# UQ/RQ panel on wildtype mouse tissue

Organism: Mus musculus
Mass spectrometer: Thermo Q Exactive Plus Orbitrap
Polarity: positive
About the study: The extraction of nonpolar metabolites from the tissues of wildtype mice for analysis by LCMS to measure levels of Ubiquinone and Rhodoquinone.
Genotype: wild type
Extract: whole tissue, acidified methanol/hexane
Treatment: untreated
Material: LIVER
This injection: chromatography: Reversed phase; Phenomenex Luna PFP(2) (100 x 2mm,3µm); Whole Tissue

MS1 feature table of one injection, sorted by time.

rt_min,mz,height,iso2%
1.27,829.552,2.2e4,-
1.27,884.534,1.9e4,-
1.28,788.618,2.0e4,-
1.29,768.788,2.4e4,-
1.31,858.505,3.3e4,-
1.31,769.266,2.1e4,-
1.31,738.516,1.7e4,-
1.32,788.636,2.4e4,-
1.32,859.530,2.5e4,-
1.33,842.508,1.9e4,-
1.33,854.574,2.5e4,-
1.34,874.509,1.6e4,-
1.34,856.518,2.4e4,-
1.35,876.540,1.6e4,-
1.35,738.521,1.6e4,-
1.37,768.930,1.5e4,-
1.37,884.527,2.3e4,-
1.37,788.619,2.0e4,-
1.38,778.551,2.4e4,-
1.38,842.521,1.7e4,-
1.38,857.526,1.7e4,-
1.39,769.267,2.1e4,-
1.40,788.637,2.2e4,-
1.41,747.578,2.4e4,-
1.42,672.524,1.5e4,-
1.43,876.539,1.5e4,-
1.43,788.621,2.0e4,-
1.43,858.507,3.2e4,-
1.45,778.555,2.3e4,-
1.46,768.788,2.7e4,-
1.48,874.509,1.7e4,-
1.49,788.637,2.1e4,-
1.49,763.465,1.8e4,-
1.51,641.365,3.7e4,-
1.51,709.513,1.9e4,-
1.51,680.480,3.7e4,-
1.52,869.487,1.9e4,-
1.53,769.267,2.2e4,-
1.53,860.517,1.6e4,-
1.53,834.613,3.7e4,-
1.53,778.554,2.6e4,-
1.53,885.542,2.4e4,-
1.53,822.479,1.6e4,-
1.54,768.789,2.3e4,-
1.54,834.591,2.8e4,-
1.54,821.584,1.6e4,-
1.54,831.571,3.3e4,-
1.55,884.531,2.1e4,-
1.55,768.181,1.7e4,-
1.55,788.639,2.3e4,-
1.56,856.522,2.6e4,-
1.57,730.546,2.9e4,-
1.57,854.581,2.1e4,-
1.57,788.638,2.1e4,-
1.58,822.480,1.7e4,-
1.59,788.618,2.1e4,-
1.59,763.462,1.8e4,-
1.59,842.510,2.1e4,-
1.61,876.542,2.1e4,-
1.62,834.593,2.9e4,-
1.62,856.519,2.5e4,-
1.62,747.466,1.5e4,-
1.62,827.542,1.9e4,-
1.64,709.511,3.3e4,-
1.64,824.470,1.9e4,-
1.65,788.640,1.8e4,-
1.65,811.550,1.6e4,-
1.65,840.545,2.2e4,-
1.66,779.543,3.0e4,-
1.66,827.552,3.1e4,-
1.66,854.564,2.7e4,-
1.66,861.534,2.4e4,-
1.67,876.544,2.6e4,-
1.67,869.479,1.7e4,-
1.67,748.478,2.3e4,-
1.67,763.455,3.1e4,-
1.67,911.544,2.5e4,-
1.67,941.488,1.6e4,-
1.67,853.514,3.3e4,-
1.67,856.514,2.5e4,-
1.67,829.545,2.1e4,-
1.67,862.529,1.8e4,-
1.67,920.478,1.7e4,-
1.68,860.522,3.8e4,-
1.68,859.524,3.8e4,-
1.68,780.039,2.0e4,-
1.68,747.463,2.9e4,-
1.68,774.556,2.1e4,-
1.68,775.550,1.9e4,-
1.68,850.537,1.9e4,-
1.69,787.517,1.9e4,-
1.69,884.526,2.4e4,-
1.69,824.476,2.4e4,-
1.69,775.050,1.8e4,-
1.69,822.481,1.7e4,-
1.69,882.515,1.6e4,-
1.70,853.515,3.3e4,-
1.70,758.856,1.5e4,-
1.70,825.472,3.0e4,-
1.70,769.849,1.6e4,-
1.71,843.514,1.5e4,-
1.71,817.473,1.6e4,-
1.72,877.541,1.5e4,-
1.72,769.268,2.0e4,-
1.73,885.535,2.0e4,-
1.73,769.445,2.7e4,-
1.73,753.561,1.7e4,-
1.73,788.515,1.7e4,-
1.73,787.516,1.9e4,-
1.74,824.480,1.8e4,-
1.74,885.541,1.9e4,-
1.75,834.592,2.9e4,-
1.75,747.591,2.6e4,-
1.75,843.521,2.0e4,-
1.75,926.515,1.8e4,-
1.76,758.467,3.5e4,-
1.76,816.547,2.3e4,-
1.76,854.574,2.2e4,-
1.76,876.535,1.9e4,-
1.76,827.550,1.7e4,-
1.76,769.444,2.6e4,-
1.76,753.565,2.0e4,-
1.76,854.553,2.0e4,-
1.77,778.558,2.6e4,-
1.77,829.548,1.9e4,-
1.78,874.507,2.0e4,-
1.78,834.592,2.5e4,-
1.78,884.536,1.7e4,-
1.78,842.517,3.4e4,-
1.78,853.508,3.1e4,-
1.78,788.033,1.8e4,-
1.80,860.519,1.9e4,-
1.81,854.564,1.8e4,-
1.82,911.555,2.0e4,-
1.82,876.544,1.8e4,-
1.82,753.561,1.7e4,-
1.83,840.551,1.6e4,-
1.84,753.570,2.3e4,-
1.84,874.515,1.7e4,-
1.85,834.591,2.7e4,-
1.86,876.560,2.0e4,-
1.86,856.527,2.3e4,-
1.86,763.464,2.1e4,-
1.87,788.620,2.2e4,-
1.87,874.513,1.7e4,-
1.88,816.547,2.4e4,-
1.88,876.547,2.1e4,-
1.88,821.588,1.6e4,-
1.89,769.445,3.2e4,-
1.90,834.615,3.4e4,-
1.90,885.545,2.0e4,-
1.93,788.636,2.5e4,-
1.93,842.508,2.2e4,-
1.93,876.540,1.9e4,-
1.94,858.502,3.5e4,-
1.94,911.552,1.9e4,-
1.94,842.518,2.9e4,-
1.95,762.599,1.6e4,-
1.95,758.856,1.6e4,-
1.97,854.569,2.0e4,-
1.97,758.344,1.5e4,-
1.97,787.600,1.9e4,-
1.98,653.546,2.3e4,-
1.98,834.612,3.6e4,-
1.99,788.638,2.0e4,-
1.99,769.268,1.8e4,-
1.99,874.503,1.5e4,-
1.99,763.464,2.0e4,-
2.02,831.574,3.7e4,-
2.02,848.531,1.6e4,-
2.03,860.521,1.9e4,-
2.03,834.615,3.4e4,-
2.03,868.491,1.5e4,-
2.04,876.547,1.8e4,-
2.04,868.478,1.8e4,-
2.05,708.504,2.0e4,-
2.06,834.592,3.0e4,-
2.06,853.518,1.8e4,-
2.06,769.269,1.6e4,-
2.06,911.554,2.0e4,-
2.07,717.530,2.3e4,-
2.07,684.196,2.0e4,-
2.07,788.514,1.5e4,-
2.08,854.562,2.1e4,-
2.08,858.503,3.3e4,-
2.09,788.639,2.5e4,-
2.09,815.543,2.2e4,-
2.11,856.525,1.8e4,-
2.12,834.616,3.1e4,-
2.12,834.592,3.3e4,-
2.16,788.618,2.1e4,-
2.16,868.477,1.9e4,-
2.16,605.548,2.2e4,-
2.17,834.615,3.6e4,-
2.17,854.577,1.8e4,-
2.17,868.488,1.7e4,-
2.20,787.602,2.2e4,-
2.20,884.526,1.9e4,-
2.22,856.527,1.9e4,-
2.23,730.544,3.4e4,-
